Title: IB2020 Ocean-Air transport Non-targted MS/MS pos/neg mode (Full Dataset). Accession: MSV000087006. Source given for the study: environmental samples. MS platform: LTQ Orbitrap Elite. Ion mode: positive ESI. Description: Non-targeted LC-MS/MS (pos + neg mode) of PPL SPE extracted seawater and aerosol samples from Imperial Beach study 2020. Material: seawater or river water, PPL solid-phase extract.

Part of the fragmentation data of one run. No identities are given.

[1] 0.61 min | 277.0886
277.089,1.000  260.126,0.008  259.109,0.012  235.128,0.006
164.919,0.011  156.954,0.005

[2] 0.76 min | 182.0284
182.028,0.034  176.980,0.030  168.012,0.026  164.068,0.026
159.012,1.000  156.996,0.030  144.996,0.057  141.001,0.022
130.981,0.040  116.965,0.027

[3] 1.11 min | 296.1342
279.133,0.150  279.096,0.348  278.138,0.334  278.098,1.000
278.061,0.547  260.090,0.271  252.082,0.190  251.101,0.375
250.105,0.342  250.069,0.326  236.090,0.252  234.110,0.150
232.096,0.223  232.058,0.322  204.064,0.133  192.099,0.134
190.085,0.142  74.039,0.163

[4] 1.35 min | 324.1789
308.111,0.098  308.074,0.104  307.127,1.000  307.091,0.450
293.111,0.085  289.116,0.213  289.079,0.077  281.112,0.074
279.132,0.164  279.097,0.279  265.116,0.069  263.101,0.089
262.069,0.067  261.122,0.067  261.085,0.094  251.101,0.062
236.091,0.075  235.105,0.086

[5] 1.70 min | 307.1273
307.129,1.000  290.101,0.020  290.064,0.007  289.153,0.009
289.117,0.147  289.082,0.033  279.132,0.017  279.098,0.010
275.100,0.013  272.091,0.007  271.106,0.012  263.138,0.018
262.105,0.015  261.123,0.031  261.090,0.012  247.107,0.010
246.112,0.007  245.127,0.016

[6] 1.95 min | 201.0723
201.073,1.000  195.078,0.006  177.068,0.028  173.094,0.014
173.058,0.007  155.083,0.005  145.099,0.005

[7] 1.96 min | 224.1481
206.153,0.139  206.115,0.521  206.079,1.000  206.043,0.193
196.095,0.280  196.060,0.117  192.065,0.139  188.106,0.158
180.101,0.130  178.122,0.182  178.085,0.349  164.106,0.127
164.069,0.231

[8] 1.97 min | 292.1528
292.154,1.000  275.138,0.006  275.103,0.007  274.142,0.055
274.103,0.041  274.066,0.012  264.119,0.010  264.085,0.007
248.124,0.011  247.108,0.006  246.109,0.013  246.075,0.008
232.097,0.007  232.062,0.007  176.143,0.005  162.091,0.010

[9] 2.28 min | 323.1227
323.124,1.000  306.142,0.015  306.095,0.012  305.149,0.054
305.113,0.243  305.077,0.010  295.129,0.012  291.133,0.020
291.098,0.044  287.102,0.056  279.133,0.015  278.100,0.014
277.118,0.040  273.086,0.027  264.122,0.015  263.138,0.011
263.103,0.027  261.122,0.023

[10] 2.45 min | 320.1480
320.149,1.000  303.136,0.015  303.098,0.008  302.176,0.008
302.141,0.024  302.112,0.036  289.119,0.008  276.158,0.084
274.108,0.009  258.147,0.104  256.132,0.006  248.127,0.010
246.147,0.024  230.153,0.150  230.122,0.012  202.158,0.008
202.122,0.006  168.100,0.008

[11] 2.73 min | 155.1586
155.158,1.000  121.097,0.704  93.066,0.015  92.060,0.258
91.054,0.158

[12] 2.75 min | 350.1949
350.194,1.000  333.143,0.024  333.107,0.009  332.186,0.019
332.151,0.036  332.114,0.056  322.124,0.011  318.140,0.010
318.098,0.007  314.138,0.007  314.103,0.008  306.135,0.008
305.149,0.008  304.156,0.008  304.118,0.020  290.103,0.009
286.104,0.012  222.147,0.008
